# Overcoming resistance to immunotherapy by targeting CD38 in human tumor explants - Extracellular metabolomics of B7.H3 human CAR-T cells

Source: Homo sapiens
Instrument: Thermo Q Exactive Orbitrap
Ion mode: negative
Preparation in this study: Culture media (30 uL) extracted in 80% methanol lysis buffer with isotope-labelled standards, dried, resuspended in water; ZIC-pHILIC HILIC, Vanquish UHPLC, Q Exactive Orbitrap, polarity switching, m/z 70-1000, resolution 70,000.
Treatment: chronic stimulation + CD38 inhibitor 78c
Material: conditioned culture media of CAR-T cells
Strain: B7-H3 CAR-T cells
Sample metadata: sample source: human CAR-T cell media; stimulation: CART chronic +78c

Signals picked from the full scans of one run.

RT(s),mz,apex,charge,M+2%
445,251.003,3.5e5,-,-
445,114.023,3.0e5,-,-
445,143.108,2.8e5,-,-
445,119.066,2.7e5,-,-
446,114.052,1.1e6,-,-
446,114.052,9.8e5,-,-
446,182.046,4.6e5,-,-
446,89.021,3.5e5,-,-
446,80.012,3.3e5,-,-
446,450.948,3.1e5,-,-
448,228.051,1.1e6,-,-
448,371.974,9.6e5,-,-
448,239.140,3.2e5,-,-
449,351.074,1.6e6,1,-
449,461.074,9.6e5,-,-
449,340.052,3.4e5,-,-
449,142.051,3.2e5,-,-
450,350.078,4.3e5,-,-
450,390.981,3.8e5,-,-
450,469.083,3.1e5,-,-
451,183.077,1.0e6,-,-
451,303.035,9.7e5,1,-
451,359.062,7.5e5,-,-
451,187.109,5.9e5,-,-
451,201.088,5.2e5,-,-
451,180.056,4.9e5,-,-
451,269.041,3.4e5,-,-
451,201.004,3.3e5,-,-
451,525.116,2.7e5,-,-
452,287.040,8.4e5,-,-
452,255.035,7.6e5,-,-
452,453.088,5.9e5,-,-
452,198.954,5.6e5,-,-
452,333.012,5.3e5,-,-
452,465.105,4.8e5,-,-
452,349.078,4.2e5,-,-
452,182.093,3.1e5,-,-
452,415.116,2.7e5,-,-
452,250.065,2.6e5,-,-
453,265.056,1.2e6,-,-
453,332.135,3.2e5,-,-
453,177.057,2.7e5,-,-
455,531.115,2.0e6,1,-
455,141.019,1.3e6,-,-
455,420.119,1.1e6,-,-
455,515.132,2.9e5,-,-
456,249.061,2.4e6,-,-
456,243.051,1.3e6,-,-
456,364.039,1.1e6,-,-
456,189.090,8.2e5,-,-
456,185.056,7.9e5,-,-
456,442.016,7.9e5,-,-
456,216.087,7.0e5,-,-
456,595.098,6.9e5,1,-
456,393.149,6.5e5,-,-
456,218.022,6.1e5,-,-
456,311.115,6.0e5,-,-
456,120.066,5.8e5,-,-
456,530.119,5.6e5,-,-
456,320.044,4.1e5,-,-
456,159.030,3.9e5,-,-
456,150.067,3.2e5,-,-
456,520.989,2.8e5,-,-
456,408.105,2.7e5,-,-
456,219.051,2.6e5,-,-
456,354.083,2.6e5,-,-
456,617.080,2.6e5,-,-
457,168.078,2.0e6,1,7
457,163.040,1.9e6,1,-
457,259.045,1.7e6,-,-
457,495.137,1.3e6,1,-
457,252.087,1.2e6,-,-
457,354.032,1.1e6,1,-
457,287.051,1.1e6,2,-
457,399.096,9.0e5,-,-
457,153.019,8.6e5,-,-
457,260.054,8.4e5,-,-
457,237.124,8.3e5,-,-
457,169.014,6.2e5,-,-
457,257.030,6.0e5,-,-
457,391.154,5.1e5,-,-
457,405.104,5.0e5,-,-
457,181.063,4.7e5,-,-
457,163.113,4.7e5,-,-
457,352.088,4.7e5,-,-
457,586.179,4.5e5,-,-
457,361.141,4.4e5,-,-
457,339.110,4.0e5,-,-
457,183.041,3.9e5,-,-
457,183.029,3.8e5,-,-
457,155.035,3.7e5,-,-
457,464.118,3.3e5,-,-
457,225.040,3.2e5,-,-
457,258.062,3.1e5,-,-
457,379.122,3.0e5,-,-
457,120.012,2.8e5,-,-
457,162.056,2.7e5,-,-
457,240.051,2.6e5,-,-
458,264.077,1.2e6,-,-
458,119.050,1.0e6,-,-
458,212.075,3.8e5,-,-
458,301.067,3.5e5,-,-
458,121.041,3.3e5,-,-
459,180.060,1.1e6,-,-
459,242.041,3.5e5,-,-
459,178.051,3.5e5,-,-
459,279.098,3.1e5,-,-
460,286.970,2.0e6,-,-
460,304.981,9.2e5,-,-
460,249.044,5.4e5,-,-
460,476.104,5.3e5,1,-
460,207.996,4.8e5,-,-
460,258.921,4.3e5,-,-
460,291.072,4.1e5,-,-
460,189.076,3.8e5,-,-
460,232.050,3.3e5,-,-
460,275.088,3.0e5,-,-
460,303.984,2.8e5,-,-
460,144.066,2.8e5,-,-
461,208.993,2.1e6,-,-
461,374.078,1.4e6,-,-
461,233.047,1.4e6,-,-
461,218.035,1.3e6,-,-
461,148.044,1.2e6,-,-
461,170.046,8.1e5,-,-
461,285.974,5.4e5,-,-
461,364.948,3.8e5,-,-
461,328.048,3.1e5,-,-
461,221.047,2.8e5,-,-
463,142.014,1.3e6,-,-
463,117.036,8.9e5,-,-
463,278.068,8.1e5,1,-
463,393.092,6.7e5,-,-
463,203.037,4.3e5,-,-
463,212.023,3.0e5,-,-
463,363.120,2.6e5,-,-
463,388.001,2.6e5,-,-
464,406.063,4.9e5,-,-
464,305.032,4.7e5,-,-
464,227.103,3.1e5,-,-
464,345.083,3.1e5,-,-
466,460.090,5.3e5,-,-
466,405.080,5.2e5,-,-
466,131.018,4.6e5,-,-
466,533.161,3.9e5,-,-
466,371.987,3.7e5,-,-
466,364.052,3.7e5,-,-
466,224.002,3.6e5,-,-
466,245.114,2.9e5,-,-
467,300.039,1.4e6,-,-
467,194.906,4.9e5,-,-
467,294.009,4.4e5,-,-
467,303.051,3.6e5,-,-
468,381.078,1.4e6,1,-
468,304.048,1.3e6,-,-
468,235.046,6.4e5,-,-
468,364.001,5.9e5,-,-
468,122.976,2.9e5,-,-
471,233.030,2.0e6,-,-
471,170.997,1.7e6,-,-
471,222.098,4.2e5,-,-
471,475.019,2.6e5,-,-
472,361.007,2.7e6,1,7
472,71.014,2.3e6,-,-
472,91.040,1.7e6,-,-
472,448.114,1.6e6,-,-
472,103.999,7.8e5,-,-
472,382.063,7.3e5,-,-
472,402.085,4.8e5,-,-
472,330.046,4.2e5,-,-
472,530.168,3.8e5,-,-
472,360.130,2.8e5,-,-
473,135.045,2.1e6,-,-
473,187.025,2.0e6,1,-
473,231.062,9.6e5,-,-
473,317.051,9.5e5,-,-
473,261.109,7.5e5,-,-
473,571.076,6.5e5,-,-
473,397.042,5.9e5,-,-
473,397.116,5.3e5,-,-
473,572.078,4.1e5,-,-
473,322.077,3.3e5,-,-
473,394.100,2.9e5,-,-
473,371.083,2.7e5,-,-
473,425.057,2.7e5,-,-
474,573.075,6.9e5,1,-
474,227.078,6.7e5,-,-
474,229.035,5.5e5,-,-
474,115.020,5.3e5,-,-
474,371.046,4.6e5,-,-
474,420.083,4.6e5,-,-
474,478.100,3.9e5,-,-
474,438.093,3.7e5,-,-
474,476.869,3.6e5,3,-
474,89.027,2.7e5,-,-
474,327.038,2.7e5,-,-
475,129.019,2.5e6,-,-
475,468.104,2.1e6,-,-
475,421.079,1.9e6,1,-
475,378.072,1.7e6,-,-
475,549.055,1.3e6,1,-
475,439.090,1.2e6,-,-
475,481.117,9.4e5,-,-
475,131.018,8.9e5,-,-
475,307.084,7.4e5,-,-
475,350.089,6.0e5,-,-
475,480.120,5.5e5,-,-
475,127.999,4.8e5,-,-
475,396.083,4.5e5,-,-
475,447.095,3.8e5,-,-
475,423.095,3.7e5,-,-
475,657.152,3.3e5,-,-
475,375.091,3.1e5,-,-
475,437.110,3.1e5,-,-
475,566.135,3.0e5,-,-
475,335.079,2.6e5,-,-
476,282.033,2.1e6,-,-
476,393.083,6.1e5,-,-
476,548.059,5.8e5,-,-
476,422.111,5.6e5,-,-
476,465.105,5.3e5,-,-
476,320.079,4.9e5,-,-
476,337.058,4.8e5,-,-
478,278.981,9.9e5,-,-
478,360.011,6.5e5,-,-
478,336.098,5.0e5,-,-
478,365.090,3.9e5,-,-
478,284.039,3.7e5,-,-
478,348.062,2.8e5,-,-
478,102.019,2.7e5,-,-
479,403.060,2.4e6,1,-
479,348.074,2.1e6,-,-
479,277.073,2.0e6,1,-
479,293.051,1.6e6,1,-
479,337.095,1.6e6,1,-
479,445.082,1.4e6,1,-
479,397.079,1.3e6,-,-
479,364.069,1.1e6,1,-
479,162.041,9.3e5,-,-
479,463.092,7.2e5,-,-
479,234.061,6.3e5,-,-
479,242.051,4.1e5,-,-
479,403.116,3.8e5,-,-
479,116.928,3.7e5,-,-
479,290.051,3.7e5,-,-
479,387.056,3.5e5,-,-
479,190.026,3.0e5,-,-
479,480.101,2.9e5,-,-
479,392.080,2.6e5,-,-
480,323.062,2.6e6,-,-
480,471.079,2.1e6,1,-
480,151.996,1.3e6,-,-
480,153.017,1.2e6,-,-
480,547.168,1.1e6,1,-
480,347.078,6.7e5,-,-
480,308.098,5.9e5,-,-
480,91.778,4.7e5,-,-
480,206.030,3.8e5,-,-
480,444.086,3.6e5,-,-
480,495.105,3.6e5,-,-
480,253.092,3.5e5,-,-
480,272.023,2.9e5,-,-
480,546.171,2.7e5,-,-
480,716.312,2.6e5,-,-
481,119.035,2.4e6,-,-
481,215.032,2.3e6,-,-
481,394.080,1.8e6,1,-
481,125.024,1.8e6,-,-
481,149.045,1.3e6,-,-
481,205.052,1.2e6,-,-
481,481.100,9.4e5,-,-
481,511.111,9.2e5,-,-
481,269.087,7.1e5,-,-
481,97.029,6.2e5,-,-
481,276.077,6.1e5,-,-
481,553.160,5.9e5,-,-
481,580.130,5.2e5,-,-
481,91.022,4.5e5,-,-
481,362.090,3.1e5,-,-
481,353.156,3.0e5,-,-
482,367.129,1.8e6,-,-
482,217.029,8.5e5,-,-
482,187.042,7.5e5,-,-
482,395.100,6.5e5,-,-
482,129.008,5.6e5,-,-
482,366.133,4.4e5,-,-
482,359.119,4.0e5,-,-
482,367.143,3.5e5,-,-
482,148.991,3.5e5,-,-
482,377.072,3.3e5,-,-
482,209.030,3.2e5,-,-
482,72.993,3.0e5,-,-
482,398.082,2.9e5,-,-
482,743.206,2.8e5,-,-
483,377.088,1.9e6,-,-
483,83.014,6.7e5,-,-
483,277.085,6.6e5,-,-
483,616.087,5.9e5,-,-
483,324.066,4.8e5,-,-
483,126.999,4.7e5,-,-
483,170.986,3.8e5,-,-
483,392.102,3.3e5,-,-
483,419.034,3.0e5,-,-
483,273.025,2.8e5,-,-
483,305.000,2.7e5,-,-
483,366.916,2.6e5,-,-
484,352.105,2.7e6,1,-
484,272.088,2.6e6,1,-
484,131.035,2.4e6,-,-
484,470.082,1.0e6,-,-
484,96.977,9.4e5,-,-
484,511.128,7.9e5,-,-
484,349.094,5.1e5,-,-
484,406.079,4.7e5,-,-
484,284.032,4.3e5,-,-
484,99.045,4.2e5,-,-
484,393.102,3.6e5,-,-
484,204.056,3.2e5,-,-
484,659.130,3.2e5,-,-
484,80.965,3.1e5,-,-
484,174.096,2.8e5,-,-
486,359.043,2.1e6,1,-
486,85.029,1.7e6,-,-
486,351.109,7.2e5,-,-
486,434.110,6.8e5,-,-
486,351.057,6.2e5,-,-
486,510.130,5.4e5,-,-
486,358.046,4.8e5,-,-
486,164.056,4.7e5,-,-
486,146.082,3.7e5,-,-
486,283.068,3.2e5,-,-
486,96.985,2.7e5,-,-
487,102.056,2.0e6,-,-
487,492.103,1.5e6,-,-
487,95.980,1.3e6,-,-
487,262.056,1.3e6,-,-
487,494.104,1.2e6,-,-
487,123.056,1.1e6,-,-
487,450.105,1.0e6,-,-
487,411.094,6.6e5,-,-
487,200.104,3.9e5,-,-
487,88.988,3.1e5,-,-
487,321.063,3.0e5,-,-
487,405.066,2.8e5,-,-
488,153.067,1.3e6,-,-
488,349.058,1.0e6,-,-
488,255.062,9.3e5,-,-
488,396.095,5.8e5,-,-
488,288.053,5.1e5,-,-
488,383.114,3.3e5,-,-
488,499.141,3.1e5,-,-
488,308.079,3.0e5,-,-
489,361.058,2.9e6,-,-
489,213.051,1.3e6,-,-
489,580.258,4.5e5,-,-
489,295.079,3.7e5,-,-
489,123.009,2.8e5,-,-
489,395.063,2.6e5,-,-
490,360.062,7.3e5,-,-
490,219.175,5.0e5,-,-
490,539.123,5.0e5,-,-
490,304.042,4.8e5,-,-
490,158.061,3.3e5,-,-
490,538.125,3.3e5,-,-
490,146.046,2.8e5,-,-
491,232.924,1.0e6,-,-
491,154.947,8.7e5,-,-
491,124.040,4.4e5,-,-
491,455.047,3.8e5,-,-
491,194.905,3.6e5,-,-
491,173.957,2.7e5,-,-
493,331.047,2.8e6,1,-
493,409.025,1.8e6,1,-
493,190.072,1.2e6,-,-
493,478.137,8.9e5,1,-
493,319.067,5.2e5,-,-
493,189.004,5.2e5,-,-
493,343.088,5.2e5,-,-
493,172.001,4.9e5,-,-
493,447.061,4.4e5,-,-
493,291.065,3.2e5,-,-
493,227.067,2.7e5,-,-
494,243.051,1.2e6,1,-
494,290.034,1.0e6,-,-
494,330.052,7.3e5,-,-
494,247.093,7.1e5,-,-
494,313.020,5.9e5,-,-
494,365.035,5.8e5,-,-
494,408.028,5.5e5,-,-
494,326.091,5.2e5,-,-
494,319.078,5.1e5,-,-
494,417.011,4.7e5,-,-
494,198.954,4.7e5,-,-
494,336.074,4.5e5,-,-
494,487.002,4.2e5,-,-
494,533.024,3.4e5,-,-
494,390.048,2.8e5,-,-
495,362.053,2.0e6,1,-
495,344.976,7.5e5,-,-
495,362.986,6.6e5,-,-
